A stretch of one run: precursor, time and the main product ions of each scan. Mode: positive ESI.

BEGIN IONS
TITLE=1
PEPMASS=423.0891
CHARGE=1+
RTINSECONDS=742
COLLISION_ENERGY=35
127.021 4
194.945 5
240.943 4
260.210 8
260.845 58
270.813 4
278.962 6
288.747 20
302.981 7
324.389 9
325.038 100
377.352 4
404.340 7
405.200 7
END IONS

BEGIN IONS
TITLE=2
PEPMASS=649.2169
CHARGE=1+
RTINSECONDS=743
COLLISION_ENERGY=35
239.299 3
247.051 4
288.964 10
324.920 100
432.672 3
434.066 5
450.907 5
469.053 5
486.886 26
510.152 4
590.363 5
613.112 6
630.717 17
631.555 4
END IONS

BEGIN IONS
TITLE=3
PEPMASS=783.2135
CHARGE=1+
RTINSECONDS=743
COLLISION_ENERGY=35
314.889 20
324.796 81
486.674 18
562.332 20
619.769 100
620.430 20
END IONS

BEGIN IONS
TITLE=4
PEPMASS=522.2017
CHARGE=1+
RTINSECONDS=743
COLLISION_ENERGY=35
162.872 2
258.904 3
270.958 3
288.878 16
306.788 2
324.901 100
342.725 34
486.107 7
486.819 35
504.128 15
504.867 8
END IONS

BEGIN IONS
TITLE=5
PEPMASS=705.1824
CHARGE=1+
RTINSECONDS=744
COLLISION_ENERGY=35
362.301 21
381.219 10
525.180 21
533.308 100
543.205 84
END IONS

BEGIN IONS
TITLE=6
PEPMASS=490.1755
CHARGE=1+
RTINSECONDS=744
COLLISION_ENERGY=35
148.089 100
162.879 9
229.173 10
306.848 7
309.878 41
316.279 12
324.828 48
327.329 19
328.080 15
329.225 39
335.278 24
342.922 52
472.268 44
477.320 13
END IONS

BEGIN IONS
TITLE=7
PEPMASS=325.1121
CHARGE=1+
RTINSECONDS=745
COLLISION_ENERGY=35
126.963 3
144.975 5
162.876 10
216.966 3
247.031 2
252.925 5
258.931 13
270.991 20
288.848 100
306.949 9
END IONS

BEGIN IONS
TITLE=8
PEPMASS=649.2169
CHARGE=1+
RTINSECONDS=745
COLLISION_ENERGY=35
210.912 6
271.139 9
288.939 30
306.923 14
325.025 100
433.986 8
450.235 11
451.340 3
469.699 4
486.283 15
486.948 57
613.075 7
630.736 10
631.724 9
END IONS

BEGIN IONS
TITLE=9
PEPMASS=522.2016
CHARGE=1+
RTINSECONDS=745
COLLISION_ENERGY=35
163.061 2
229.129 2
258.913 5
277.078 3
288.831 16
324.901 100
343.065 37
440.723 2
468.742 3
483.668 2
486.771 28
504.215 13
504.955 14
END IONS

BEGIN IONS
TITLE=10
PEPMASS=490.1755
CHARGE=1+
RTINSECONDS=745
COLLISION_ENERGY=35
147.943 100
180.914 6
289.104 5
309.915 25
324.967 36
327.827 20
342.873 19
455.836 3
472.020 28
478.086 5
481.558 6
END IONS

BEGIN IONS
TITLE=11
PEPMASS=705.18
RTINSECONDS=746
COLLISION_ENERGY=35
362.323 17
363.219 3
381.222 6
525.323 16
533.293 100
534.196 4
543.203 86
END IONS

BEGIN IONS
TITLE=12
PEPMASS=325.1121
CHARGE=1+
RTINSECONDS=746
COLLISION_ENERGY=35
126.918 3
144.842 6
162.919 12
216.984 3
246.988 3
253.029 9
258.791 15
268.116 2
270.963 22
288.212 13
288.869 100
307.129 10
END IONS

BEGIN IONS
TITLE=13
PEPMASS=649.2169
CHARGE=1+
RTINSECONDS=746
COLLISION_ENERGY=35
259.063 10
270.994 15
289.060 2
307.212 17
325.069 100
385.307 9
409.193 3
451.247 7
485.194 5
486.659 31
589.094 4
630.498 14
END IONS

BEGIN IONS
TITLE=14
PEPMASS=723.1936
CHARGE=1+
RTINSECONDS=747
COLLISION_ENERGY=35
375.107 16
381.110 70
398.393 28
506.549 58
507.412 24
515.811 48
523.947 33
541.778 40
560.425 37
613.066 28
614.042 23
686.465 49
704.380 100
705.302 81
END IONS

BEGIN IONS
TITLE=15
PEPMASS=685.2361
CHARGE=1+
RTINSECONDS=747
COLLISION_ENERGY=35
324.855 100
326.324 34
341.103 19
342.987 58
433.207 25
442.008 46
451.054 35
486.776 92
504.863 94
505.842 20
594.940 18
604.052 24
649.141 39
667.231 57
END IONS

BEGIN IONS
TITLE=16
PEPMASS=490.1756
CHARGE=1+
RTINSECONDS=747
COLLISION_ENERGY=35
148.001 100
162.900 4
257.205 4
271.238 4
289.102 4
309.977 28
324.842 36
327.741 10
342.971 29
370.282 5
462.060 4
463.892 6
471.290 9
472.197 32
END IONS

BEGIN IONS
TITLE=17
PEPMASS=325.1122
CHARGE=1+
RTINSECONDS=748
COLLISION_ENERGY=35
126.952 2
144.966 7
162.797 10
216.923 3
247.099 2
252.964 7
258.866 13
270.977 23
288.840 100
307.013 9
END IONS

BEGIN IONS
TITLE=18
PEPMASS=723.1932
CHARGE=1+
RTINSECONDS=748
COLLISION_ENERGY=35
381.177 100
440.227 11
498.984 20
506.434 63
543.401 71
548.941 13
565.414 15
602.303 21
617.453 18
676.286 26
686.542 99
695.392 63
704.535 39
705.456 66
END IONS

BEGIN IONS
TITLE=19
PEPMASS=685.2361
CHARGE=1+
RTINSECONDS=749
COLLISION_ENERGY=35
312.831 15
324.927 52
342.421 100
343.143 23
433.088 42
469.226 30
486.706 52
487.554 28
504.744 35
522.224 11
523.170 34
588.505 22
666.719 41
667.629 21
END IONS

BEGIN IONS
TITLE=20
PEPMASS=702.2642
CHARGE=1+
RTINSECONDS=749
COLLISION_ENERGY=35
257.969 43
375.150 42
378.155 67
411.375 15
456.272 40
497.418 15
503.928 25
522.469 27
531.280 66
557.152 19
655.370 36
657.368 26
684.368 100
685.492 40
END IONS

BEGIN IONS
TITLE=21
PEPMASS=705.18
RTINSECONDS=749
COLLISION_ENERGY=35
362.295 19
381.146 4
525.177 10
533.258 100
543.235 45
END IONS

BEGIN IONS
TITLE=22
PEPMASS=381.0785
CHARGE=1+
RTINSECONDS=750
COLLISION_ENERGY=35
201.006 45
219.089 100
231.005 12
289.043 6
289.813 30
291.146 21
362.871 45
END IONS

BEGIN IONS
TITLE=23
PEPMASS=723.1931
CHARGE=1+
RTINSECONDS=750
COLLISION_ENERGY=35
270.895 8
276.956 4
343.058 8
380.231 7
381.186 100
440.208 5
471.482 9
516.236 15
523.829 15
557.929 5
560.305 13
561.304 14
704.337 6
705.419 5
END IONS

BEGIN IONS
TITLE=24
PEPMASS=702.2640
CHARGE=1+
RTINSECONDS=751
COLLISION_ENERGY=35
270.993 23
325.049 27
359.909 34
427.351 26
440.799 26
456.215 24
522.203 38
531.212 54
539.292 26
540.133 100
557.853 34
560.786 42
625.225 37
648.458 21
END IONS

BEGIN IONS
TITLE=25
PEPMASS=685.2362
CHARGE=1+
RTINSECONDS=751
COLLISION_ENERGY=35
262.070 20
307.091 17
324.946 54
333.151 79
342.767 100
468.823 33
487.927 30
504.982 61
513.423 22
523.415 40
559.044 26
594.977 45
649.167 41
667.175 52
END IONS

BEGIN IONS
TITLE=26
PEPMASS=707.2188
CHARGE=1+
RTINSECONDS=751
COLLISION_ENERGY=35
332.686 6
364.282 14
365.335 100
381.168 19
382.225 8
525.327 9
526.295 33
535.013 57
535.887 12
543.261 64
544.253 92
545.327 82
688.309 8
689.512 8
END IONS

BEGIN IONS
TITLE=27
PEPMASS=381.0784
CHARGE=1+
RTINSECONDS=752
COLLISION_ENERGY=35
200.966 100
219.088 59
231.150 6
290.767 20
327.296 2
345.358 5
350.275 3
362.401 27
363.093 64
END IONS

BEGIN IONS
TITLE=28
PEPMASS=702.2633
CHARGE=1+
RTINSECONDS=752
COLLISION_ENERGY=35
259.067 13
309.053 16
317.183 15
342.714 17
359.871 16
389.393 26
504.243 21
504.931 37
522.394 17
539.242 28
540.002 100
575.095 44
683.546 42
684.553 65
END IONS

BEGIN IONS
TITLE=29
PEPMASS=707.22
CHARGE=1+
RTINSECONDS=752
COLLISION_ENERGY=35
363.240 12
365.205 80
381.291 6
382.174 9
383.144 7
525.279 5
526.204 25
527.399 20
533.917 6
535.164 50
535.833 9
543.273 47
544.263 100
545.282 61
END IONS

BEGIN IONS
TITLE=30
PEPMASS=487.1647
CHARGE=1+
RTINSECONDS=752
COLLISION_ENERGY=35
162.840 4
246.808 3
271.247 5
288.826 23
307.060 9
316.233 8
324.987 100
356.899 3
397.199 5
427.082 4
450.212 7
451.160 25
468.097 6
469.067 16
END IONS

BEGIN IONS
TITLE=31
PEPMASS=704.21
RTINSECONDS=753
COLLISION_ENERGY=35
362.172 21
533.160 100
541.471 16
543.341 6
686.593 3
END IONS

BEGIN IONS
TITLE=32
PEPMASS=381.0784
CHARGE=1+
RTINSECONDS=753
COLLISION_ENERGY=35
200.951 100
219.032 55
260.313 4
273.289 8
285.096 3
289.285 24
290.189 27
292.344 5
325.704 4
327.235 3
344.384 5
345.419 5
362.256 12
363.250 54
END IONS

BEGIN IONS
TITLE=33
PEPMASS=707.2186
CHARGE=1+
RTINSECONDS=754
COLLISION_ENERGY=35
364.282 18
365.215 100
381.234 8
382.192 7
455.973 3
525.301 3
526.290 26
527.261 7
534.941 51
535.820 6
543.333 36
544.222 82
545.275 56
689.263 3
END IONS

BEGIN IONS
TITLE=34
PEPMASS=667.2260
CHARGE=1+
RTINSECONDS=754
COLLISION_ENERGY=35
314.255 16
325.169 100
326.209 12
393.301 17
486.132 22
486.922 39
505.135 30
529.128 10
543.430 12
605.221 14
613.854 16
615.250 38
631.221 33
648.973 65
END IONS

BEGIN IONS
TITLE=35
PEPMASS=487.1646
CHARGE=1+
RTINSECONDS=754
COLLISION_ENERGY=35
144.958 8
162.825 5
272.087 7
289.045 26
305.755 4
307.087 15
324.834 100
325.735 6
343.044 4
362.234 26
387.374 7
451.278 8
469.012 39
474.410 9
END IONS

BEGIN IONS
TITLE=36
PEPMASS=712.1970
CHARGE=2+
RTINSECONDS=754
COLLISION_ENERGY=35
289.208 2
324.966 4
370.091 13
450.952 3
532.131 3
540.322 28
541.148 100
576.918 2
690.951 2
693.196 2
737.134 6
738.576 2
739.190 13
END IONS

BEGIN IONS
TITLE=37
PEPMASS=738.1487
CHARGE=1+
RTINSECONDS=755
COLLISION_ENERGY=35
396.092 38
539.428 49
558.028 12
619.069 36
720.227 100
END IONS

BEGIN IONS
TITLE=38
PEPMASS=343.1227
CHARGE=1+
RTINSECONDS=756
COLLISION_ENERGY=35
116.139 3
176.854 5
198.937 2
223.115 3
241.037 3
270.972 5
276.938 7
280.230 7
288.840 12
289.864 6
299.243 4
301.081 3
325.122 100
326.036 81
END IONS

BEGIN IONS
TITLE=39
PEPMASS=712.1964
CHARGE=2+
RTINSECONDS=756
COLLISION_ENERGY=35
324.560 5
342.354 3
369.379 10
370.138 10
459.483 6
531.929 3
540.353 52
541.123 100
693.655 3
694.464 2
737.130 5
737.977 3
739.071 19
1080.856 4
END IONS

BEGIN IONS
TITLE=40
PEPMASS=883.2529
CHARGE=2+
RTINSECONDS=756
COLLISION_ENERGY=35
528.132 94
552.627 18
590.595 50
627.410 100
711.366 84
721.271 23
726.644 23
763.940 19
764.781 16
865.617 14
1049.955 78
1072.907 10
1405.079 51
1746.599 16
END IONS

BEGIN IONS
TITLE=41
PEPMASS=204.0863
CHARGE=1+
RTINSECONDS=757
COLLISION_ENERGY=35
96.021 10
113.901 45
125.931 48
126.868 4
137.925 23
143.941 51
145.053 11
150.019 7
156.021 23
162.028 4
167.919 100
174.004 3
185.999 71
187.023 5
END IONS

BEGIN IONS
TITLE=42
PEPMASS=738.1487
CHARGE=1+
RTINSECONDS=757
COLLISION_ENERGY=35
306.256 19
322.084 7
324.276 8
348.206 8
396.107 100
413.778 23
456.140 48
468.371 8
485.934 49
558.039 49
575.898 78
648.087 11
720.069 34
END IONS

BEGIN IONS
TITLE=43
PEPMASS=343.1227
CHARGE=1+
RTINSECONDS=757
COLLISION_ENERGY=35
181.131 8
193.174 4
230.165 9
248.908 5
283.026 3
288.336 9
289.200 27
289.956 16
292.302 8
297.266 6
306.821 6
324.828 100
326.036 53
330.863 11
END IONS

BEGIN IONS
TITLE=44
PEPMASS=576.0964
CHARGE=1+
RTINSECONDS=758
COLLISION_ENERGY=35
294.054 13
306.137 5
324.105 24
378.127 8
396.037 63
414.021 44
456.115 32
468.076 6
486.050 100
539.951 5
555.067 6
557.530 25
558.221 31
564.215 5
END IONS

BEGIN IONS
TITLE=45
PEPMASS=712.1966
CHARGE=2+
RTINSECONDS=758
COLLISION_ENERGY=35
367.140 3
369.333 5
370.123 9
450.486 2
459.343 3
531.274 4
532.177 4
540.344 32
541.076 100
576.964 3
693.291 4
737.013 4
737.828 2
739.047 10
END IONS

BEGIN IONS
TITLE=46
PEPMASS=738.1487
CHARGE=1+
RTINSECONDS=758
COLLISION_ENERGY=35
307.066 36
336.912 25
394.402 23
396.978 100
407.240 17
414.180 30
455.008 49
456.386 13
482.008 16
492.396 46
522.458 78
648.909 68
702.542 21
703.424 29
END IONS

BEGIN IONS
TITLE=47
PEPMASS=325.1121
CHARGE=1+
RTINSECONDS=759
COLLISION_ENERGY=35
144.922 15
145.988 7
162.997 8
163.959 10
235.999 11
246.110 7
254.195 7
260.029 16
269.242 90
270.276 16
272.269 15
288.913 9
289.926 100
308.162 21
END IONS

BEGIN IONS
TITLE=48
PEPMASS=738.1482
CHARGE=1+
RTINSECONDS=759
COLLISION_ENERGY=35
276.043 63
286.333 24
396.162 36
397.145 11
486.100 8
540.104 12
557.874 35
576.154 100
633.494 10
648.003 31
702.307 11
720.181 40
END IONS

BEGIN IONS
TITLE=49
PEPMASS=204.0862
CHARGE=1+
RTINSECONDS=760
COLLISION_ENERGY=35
59.950 5
95.931 12
114.007 61
125.940 47
126.984 5
137.897 26
143.911 60
145.011 14
149.995 5
156.041 24
162.027 5
167.902 100
173.982 3
185.970 64
END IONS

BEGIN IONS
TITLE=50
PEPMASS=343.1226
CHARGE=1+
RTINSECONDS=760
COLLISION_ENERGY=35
127.104 4
180.897 7
193.184 3
209.924 4
223.805 4
271.827 7
290.038 41
299.275 4
313.248 7
323.376 20
324.286 14
325.044 100
326.009 38
327.310 8
END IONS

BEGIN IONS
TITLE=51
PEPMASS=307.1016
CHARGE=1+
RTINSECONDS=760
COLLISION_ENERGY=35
117.007 3
129.114 3
192.869 5
198.980 10
229.159 11
241.023 7
243.117 4
259.164 3
260.833 5
270.949 24
277.104 6
278.974 6
288.989 100
300.966 3
END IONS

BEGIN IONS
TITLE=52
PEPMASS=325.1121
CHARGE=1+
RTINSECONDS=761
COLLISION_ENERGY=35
146.062 6
163.084 5
163.999 4
241.837 4
244.290 4
259.815 13
264.261 6
266.160 4
268.275 23
269.198 100
272.080 16
290.105 53
308.126 26
316.666 5
END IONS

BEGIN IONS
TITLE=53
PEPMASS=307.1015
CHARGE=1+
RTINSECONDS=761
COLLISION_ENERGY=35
116.986 3
126.989 8
144.988 6
162.970 7
199.100 6
223.010 3
229.065 7
241.000 9
243.074 6
253.217 3
261.072 6
270.887 16
279.088 3
289.003 100
END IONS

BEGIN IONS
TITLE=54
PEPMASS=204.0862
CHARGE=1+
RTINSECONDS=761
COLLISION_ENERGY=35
59.934 4
95.922 12
113.970 46
125.915 40
126.991 7
138.022 24
143.952 60
145.034 13
149.937 4
156.026 20
162.056 5
168.035 100
186.077 60
187.122 4
END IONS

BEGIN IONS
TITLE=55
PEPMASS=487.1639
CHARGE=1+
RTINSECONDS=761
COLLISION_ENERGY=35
145.150 5
226.273 6
259.086 7
271.217 8
288.949 36
307.123 8
316.160 5
324.905 100
343.262 5
362.239 18
378.303 8
433.409 11
451.143 21
469.138 12
END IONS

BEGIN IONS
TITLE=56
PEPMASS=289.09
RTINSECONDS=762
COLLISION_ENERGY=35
126.994 16
145.053 22
162.805 10
199.033 10
208.016 10
211.097 15
223.055 9
229.076 16
241.037 10
243.039 14
252.916 51
270.212 11
271.050 100
280.146 15
END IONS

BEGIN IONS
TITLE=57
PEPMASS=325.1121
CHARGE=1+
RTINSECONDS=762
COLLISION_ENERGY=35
126.942 4
144.970 4
224.152 4
230.139 4
254.133 9
260.099 3
264.329 5
268.165 34
269.229 100
270.264 29
272.056 21
289.018 6
289.857 75
307.988 20
END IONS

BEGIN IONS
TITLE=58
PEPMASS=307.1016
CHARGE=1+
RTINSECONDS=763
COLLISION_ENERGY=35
126.970 7
144.984 11
162.921 5
198.995 13
217.020 7
219.000 5
225.170 8
229.043 15
240.744 8
243.078 8
253.093 6
261.094 14
271.025 33
289.040 100
END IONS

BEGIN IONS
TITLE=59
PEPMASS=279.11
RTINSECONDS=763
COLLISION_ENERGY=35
163.210 6
164.987 65
172.948 7
191.190 17
206.953 8
210.989 11
213.211 5
218.851 16
220.026 9
230.795 15
233.137 41
242.901 29
251.029 14
261.088 100
END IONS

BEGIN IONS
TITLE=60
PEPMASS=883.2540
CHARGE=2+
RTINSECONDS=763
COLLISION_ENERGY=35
451.192 39
459.257 42
627.427 42
661.697 44
703.015 30
750.055 22
762.992 33
787.541 25
865.369 44
1000.842 47
1572.275 27
1684.435 25
1738.953 100
1743.464 26
END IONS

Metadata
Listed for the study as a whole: food metagenome, blank sample
MS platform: LTQ-FT (Thermo Fisher Scientific)
Run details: food: Lactic acid bacteria beverages; organism: food metagenome
Data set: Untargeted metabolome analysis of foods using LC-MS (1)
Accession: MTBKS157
